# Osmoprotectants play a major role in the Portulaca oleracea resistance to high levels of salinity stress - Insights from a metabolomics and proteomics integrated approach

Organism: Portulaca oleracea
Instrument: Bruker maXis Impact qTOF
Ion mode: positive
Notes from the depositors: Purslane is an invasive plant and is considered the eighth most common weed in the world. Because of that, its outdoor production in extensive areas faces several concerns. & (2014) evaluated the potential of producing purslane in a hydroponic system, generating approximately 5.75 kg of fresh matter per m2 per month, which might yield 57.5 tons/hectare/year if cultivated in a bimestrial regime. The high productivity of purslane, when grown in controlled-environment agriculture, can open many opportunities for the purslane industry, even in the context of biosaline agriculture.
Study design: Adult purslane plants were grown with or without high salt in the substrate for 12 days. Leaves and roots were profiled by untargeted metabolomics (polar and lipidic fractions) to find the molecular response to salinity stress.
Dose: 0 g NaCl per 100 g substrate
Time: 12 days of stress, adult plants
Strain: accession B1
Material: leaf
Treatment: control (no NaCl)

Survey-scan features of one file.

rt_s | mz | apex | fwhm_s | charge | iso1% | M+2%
1078 | 777.906 | 8.2e2 | 3 | - | - | -
1078 | 433.335 | 8.1e2 | 7 | - | - | -
1079 | 829.785 | 1.6e3 | 22 | - | - | -
1079 | 300.898 | 9.6e2 | 10 | - | - | -
1079 | 709.633 | 8.8e2 | 7 | - | - | -
1079 | 998.921 | 8.5e2 | 4 | - | - | -
1079 | 864.806 | 8.2e2 | 6 | - | - | -
1079 | 810.088 | 1.1e3 | 26 | - | - | -
1079 | 897.150 | 1.0e3 | 28 | - | - | -
1079 | 835.723 | 9.3e2 | 7 | - | - | -
1079 | 371.104 | 7.8e2 | 6 | - | - | -
1080 | 358.372 | 1.6e3 | 12 | - | - | -
1080 | 957.797 | 1.4e3 | 9 | 1 | 48 | -
1080 | 973.772 | 1.2e3 | 11 | - | - | -
1080 | 961.908 | 1.1e3 | 23 | - | - | -
1080 | 900.810 | 1.0e3 | 7 | - | - | -
1080 | 926.760 | 9.2e2 | 9 | - | - | -
1080 | 954.849 | 1.0e3 | 15 | - | - | -
1081 | 838.794 | 1.6e3 | 32 | - | - | -
1081 | 549.412 | 1.3e3 | 65 | - | - | -
1081 | 666.719 | 1.2e3 | 23 | - | - | -
1081 | 826.837 | 1.3e3 | 18 | - | - | -
1081 | 822.762 | 1.1e3 | 20 | - | - | -
1081 | 368.429 | 1.0e3 | 13 | - | - | -
1082 | 657.600 | 1.1e3 | 14 | - | - | -
1082 | 778.239 | 1.0e3 | 11 | - | - | -
1082 | 623.037 | 9.9e2 | 29 | - | - | -
1082 | 974.770 | 9.3e2 | 4 | - | - | -
1082 | 855.964 | 9.0e2 | 5 | - | - | -
1082 | 468.394 | 8.0e2 | 9 | - | - | -
1082 | 758.560 | 1.0e3 | 9 | - | - | -
1082 | 830.790 | 1.0e3 | 19 | - | - | -
1083 | 824.779 | 1.8e3 | 11 | - | - | -
1083 | 850.847 | 9.0e2 | 8 | - | - | -
1083 | 981.837 | 1.0e3 | 11 | - | - | -
1083 | 1013.236 | 9.1e2 | 7 | - | - | -
1084 | 925.671 | 1.0e3 | 12 | 1 | 62 | -
1084 | 836.282 | 9.7e2 | 35 | 3 | 114 | -
1084 | 681.500 | 8.8e2 | 12 | - | - | -
1084 | 670.657 | 8.0e2 | 6 | - | - | -
1084 | 864.810 | 1.1e3 | 21 | - | - | -
1084 | 361.030 | 1.1e3 | 2 | - | - | -
1084 | 839.109 | 7.8e2 | 19 | - | - | -
1085 | 795.711 | 1.1e3 | 10 | - | - | -
1085 | 301.144 | 1.3e3 | 37 | - | - | -
1086 | 758.892 | 1.3e3 | 24 | - | - | -
1086 | 865.813 | 1.0e3 | 19 | - | - | -
1086 | 896.652 | 1.0e3 | 25 | - | - | -
1086 | 816.937 | 8.7e2 | 8 | - | - | -
1087 | 430.248 | 1.0e3 | 39 | - | - | -
1087 | 791.755 | 1.7e3 | 12 | 1 | 57 | -
1087 | 959.975 | 9.3e2 | 6 | - | - | -
1087 | 983.713 | 8.4e2 | 17 | - | - | -
1088 | 304.899 | 1.1e3 | 15 | - | - | -
1088 | 875.313 | 8.4e2 | 9 | - | - | -
1088 | 310.205 | 1.1e3 | 26 | - | - | -
1088 | 940.841 | 9.2e2 | 8 | - | - | -
1089 | 410.391 | 1.4e3 | 12 | - | - | -
1089 | 587.363 | 1.2e3 | 85 | - | - | -
1089 | 812.685 | 1.1e3 | 13 | 1 | 49 | -
1089 | 859.724 | 1.1e3 | 8 | - | - | -
1089 | 361.032 | 1.0e3 | 14 | - | - | -
1089 | 777.906 | 1.0e3 | 4 | 3 | 137 | -
1089 | 700.851 | 8.1e2 | 6 | - | - | -
1089 | 1100.297 | 7.8e2 | 4 | - | - | -
1089 | 810.761 | 7.8e2 | 7 | - | - | -
1090 | 838.607 | 1.1e3 | 73 | - | - | -
1090 | 720.198 | 7.9e2 | 6 | - | - | -
1090 | 811.682 | 1.6e3 | 12 | - | - | -
1090 | 441.302 | 1.1e3 | 37 | - | - | -
1091 | 739.882 | 9.9e2 | 2 | - | - | -
1091 | 845.709 | 8.4e2 | 8 | - | - | -
1091 | 623.037 | 8.2e2 | 7 | - | - | -
1091 | 377.330 | 7.8e2 | 7 | - | - | -
1091 | 710.600 | 1.1e3 | 24 | - | - | -
1091 | 817.269 | 8.1e2 | 10 | - | - | -
1092 | 874.977 | 1.1e3 | 8 | - | - | -
1092 | 430.916 | 1.2e3 | 10 | - | - | -
1092 | 868.130 | 1.0e3 | 52 | 2 | 56 | -
1092 | 470.337 | 8.5e2 | 23 | - | - | -
1092 | 739.210 | 8.5e2 | 3 | - | - | -
1092 | 897.152 | 8.2e2 | 6 | - | - | -
1092 | 315.161 | 8.1e2 | 5 | - | - | -
1092 | 1007.852 | 8.0e2 | 6 | - | - | -
1093 | 886.847 | 1.1e3 | 20 | - | - | -
1093 | 521.777 | 9.2e2 | 9 | - | - | -
1093 | 690.626 | 9.8e2 | 26 | - | - | -
1093 | 664.466 | 9.5e2 | 7 | - | - | -
1094 | 986.921 | 1.2e3 | 21 | - | - | -
1094 | 485.818 | 7.9e2 | 7 | - | - | -
1094 | 513.847 | 1.7e3 | 4 | - | - | -
1094 | 531.858 | 1.6e3 | 4 | - | - | -
1094 | 987.923 | 1.2e3 | 18 | - | - | -
1094 | 379.017 | 1.0e3 | 3 | - | - | -
1094 | 909.788 | 8.8e2 | 11 | - | - | -
1095 | 453.790 | 1.2e3 | 8 | - | - | -
1095 | 681.501 | 8.8e2 | 9 | - | - | -
1095 | 378.905 | 1.0e3 | 33 | - | - | -
1096 | 969.777 | 1.8e3 | 19 | - | - | -
1096 | 325.204 | 1.2e3 | 33 | - | - | -
1096 | 393.301 | 1.1e3 | 25 | - | - | -
1097 | 362.930 | 1.5e3 | 23 | - | - | -
1097 | 887.850 | 1.1e3 | 9 | - | - | -
1097 | 712.558 | 9.8e2 | 30 | - | - | -
1097 | 695.581 | 8.1e2 | 6 | - | - | -
1098 | 955.193 | 9.3e2 | 6 | - | - | -
1099 | 934.800 | 1.1e3 | 18 | - | - | -
1099 | 930.850 | 1.5e3 | 8 | - | - | -
1100 | 986.754 | 1.8e3 | 13 | 1 | 50 | -
1100 | 970.780 | 1.2e3 | 17 | - | - | -
1100 | 424.900 | 9.9e2 | 22 | - | - | -
1101 | 388.256 | 8.1e2 | 9 | - | - | -
1101 | 727.576 | 1.2e3 | 22 | - | - | -
1102 | 368.430 | 9.2e2 | 12 | - | - | -
1104 | 395.371 | 1.3e3 | 26 | - | - | -
1105 | 933.797 | 1.4e3 | 17 | - | - | -
1107 | 441.303 | 8.1e2 | 10 | - | - | -
1110 | 300.848 | 7.9e2 | 17 | - | - | -
1111 | 368.886 | 9.9e2 | 28 | - | - | -
1111 | 436.874 | 9.2e2 | 13 | - | - | -
1111 | 623.037 | 8.4e2 | 5 | - | - | -
1112 | 420.793 | 1.0e3 | 5 | - | - | -
1113 | 316.873 | 1.0e3 | 34 | - | - | -
1113 | 453.789 | 8.9e2 | 13 | - | - | -
1114 | 382.843 | 1.0e3 | 21 | - | - | -
1115 | 404.825 | 1.2e3 | 21 | - | - | -
1116 | 398.816 | 8.1e2 | 3 | - | - | -
1118 | 322.830 | 1.1e3 | 30 | - | - | -
1118 | 524.869 | 8.4e2 | 5 | - | - | -
1119 | 300.898 | 1.7e3 | 15 | - | - | -
1120 | 345.137 | 1.5e3 | 29 | - | - | -
1120 | 371.231 | 1.1e3 | 14 | - | - | -
1120 | 315.160 | 9.3e2 | 10 | - | - | -
1120 | 299.262 | 8.0e2 | 5 | - | - | -
1121 | 362.929 | 9.8e2 | 9 | - | - | -
1121 | 419.319 | 8.4e2 | 4 | - | - | -
1128 | 294.882 | 1.2e3 | 48 | - | - | -
1129 | 531.859 | 1.1e3 | 13 | - | - | -
1129 | 426.808 | 8.1e2 | 23 | - | - | -
1131 | 430.858 | 8.6e2 | 8 | - | - | -
1132 | 316.873 | 9.1e2 | 3 | - | - | -
1132 | 726.574 | 8.6e2 | 5 | - | - | -
1133 | 492.844 | 1.2e3 | 13 | - | - | -
1133 | 322.919 | 9.0e2 | 13 | - | - | -
1134 | 393.302 | 8.5e2 | 17 | - | - | -
1135 | 371.232 | 1.2e3 | 11 | - | - | -
1135 | 548.410 | 9.8e2 | 13 | - | - | -
1138 | 289.181 | 9.6e2 | 19 | - | - | -
1139 | 558.255 | 8.5e2 | 21 | - | - | -
1139 | 306.145 | 1.0e3 | 27 | - | - | -
1139 | 711.554 | 9.3e2 | 12 | - | - | -
1140 | 316.873 | 8.2e2 | 10 | - | - | -
1141 | 473.831 | 9.3e2 | 4 | - | - | -
1142 | 362.870 | 1.4e3 | 43 | - | - | -
1142 | 325.203 | 8.4e2 | 6 | - | - | -
1143 | 336.933 | 8.8e2 | 6 | - | - | -
1145 | 548.409 | 8.0e2 | 3 | - | - | -
1145 | 315.159 | 1.0e3 | 9 | - | - | -
1145 | 430.855 | 9.1e2 | 6 | - | - | -
1146 | 482.410 | 8.2e2 | 2 | - | - | -
1146 | 586.364 | 8.5e2 | 14 | - | - | -
1149 | 345.144 | 9.1e2 | 6 | - | - | -
1150 | 492.842 | 8.6e2 | 6 | - | - | -
1151 | 388.258 | 1.2e3 | 54 | - | - | -
1152 | 306.145 | 8.6e2 | 4 | - | - | -
1153 | 558.254 | 8.1e2 | 7 | - | - | -
1153 | 322.918 | 1.2e3 | 31 | - | - | -
1154 | 297.880 | 8.8e2 | 6 | - | - | -
1154 | 300.204 | 8.4e2 | 9 | - | - | -
1155 | 294.882 | 9.9e2 | 8 | - | - | -
1155 | 473.830 | 8.4e2 | 4 | - | - | -
1157 | 340.261 | 1.1e3 | 4 | - | - | -
1158 | 289.183 | 9.6e2 | 5 | - | - | -
1158 | 430.856 | 7.9e2 | 18 | - | - | -
1159 | 371.232 | 9.2e2 | 15 | - | - | -
1161 | 353.269 | 1.0e3 | 4 | - | - | -
1161 | 586.366 | 1.0e3 | 11 | - | - | -
1162 | 505.859 | 1.2e3 | 84 | - | - | -
1162 | 345.142 | 9.4e2 | 8 | - | - | -
1164 | 616.261 | 9.2e2 | 11 | - | - | -
1167 | 356.913 | 1.4e3 | 39 | - | - | -
1167 | 438.384 | 9.0e2 | 6 | - | - | -
1168 | 330.177 | 9.2e2 | 5 | - | - | -
1168 | 300.898 | 1.0e3 | 15 | - | - | -
1168 | 310.203 | 9.8e2 | 5 | - | - | -
1168 | 299.261 | 9.1e2 | 7 | - | - | -
1169 | 372.892 | 9.4e2 | 8 | - | - | -
1169 | 492.843 | 9.3e2 | 16 | - | - | -
1172 | 377.331 | 8.2e2 | 3 | - | - | -
1173 | 315.160 | 1.0e3 | 13 | - | - | -
1173 | 726.575 | 7.9e2 | 9 | - | - | -
1174 | 419.322 | 1.0e3 | 6 | - | - | -
1175 | 471.799 | 1.8e3 | 8 | - | - | -
1175 | 331.927 | 8.8e2 | 6 | - | - | -
1175 | 485.814 | 1.4e3 | 4 | - | - | -
1176 | 306.145 | 9.3e2 | 18 | - | - | -
1176 | 510.854 | 8.4e2 | 7 | - | - | -
1177 | 297.881 | 9.3e2 | 15 | - | - | -
1177 | 397.275 | 8.7e2 | 4 | - | - | -
1178 | 345.143 | 1.1e3 | 18 | - | - | -
1178 | 371.231 | 8.0e2 | 12 | - | - | -
1178 | 722.522 | 7.9e2 | 4 | - | - | -
1179 | 315.160 | 9.1e2 | 4 | - | - | -
1181 | 371.106 | 7.8e2 | 5 | - | - | -
1181 | 345.137 | 7.8e2 | 4 | - | - | -
1182 | 586.364 | 9.3e2 | 18 | - | - | -
1183 | 306.145 | 8.1e2 | 5 | - | - | -
1184 | 393.301 | 1.1e3 | 39 | - | - | -
1185 | 388.258 | 1.0e3 | 24 | - | - | -
1187 | 548.406 | 9.4e2 | 4 | - | - | -
1187 | 431.247 | 7.9e2 | 2 | - | - | -
1188 | 294.881 | 9.4e2 | 31 | - | - | -
1189 | 526.436 | 1.1e3 | 4 | - | - | -
1189 | 923.021 | 1.0e3 | 21 | - | - | -
1189 | 780.564 | 8.1e2 | 10 | - | - | -
1189 | 299.261 | 1.1e3 | 10 | - | - | -
1190 | 422.306 | 8.5e2 | 4 | - | - | -
1193 | 586.365 | 1.1e3 | 15 | - | - | -
1193 | 327.081 | 9.5e2 | 10 | - | - | -
1193 | 397.276 | 9.5e2 | 9 | - | - | -
1193 | 406.333 | 8.7e2 | 2 | - | - | -
1193 | 325.205 | 8.7e2 | 4 | - | - | -
1194 | 360.326 | 8.7e2 | 6 | - | - | -
1196 | 372.893 | 9.8e2 | 9 | - | - | -
1196 | 512.421 | 8.9e2 | 5 | - | - | -
1198 | 470.338 | 1.0e3 | 6 | - | - | -
1198 | 548.409 | 8.4e2 | 7 | - | - | -
1198 | 300.900 | 1.2e3 | 16 | - | - | -
1199 | 322.919 | 1.1e3 | 13 | - | - | -
1200 | 431.246 | 9.0e2 | 12 | - | - | -
1202 | 297.881 | 9.0e2 | 4 | - | - | -
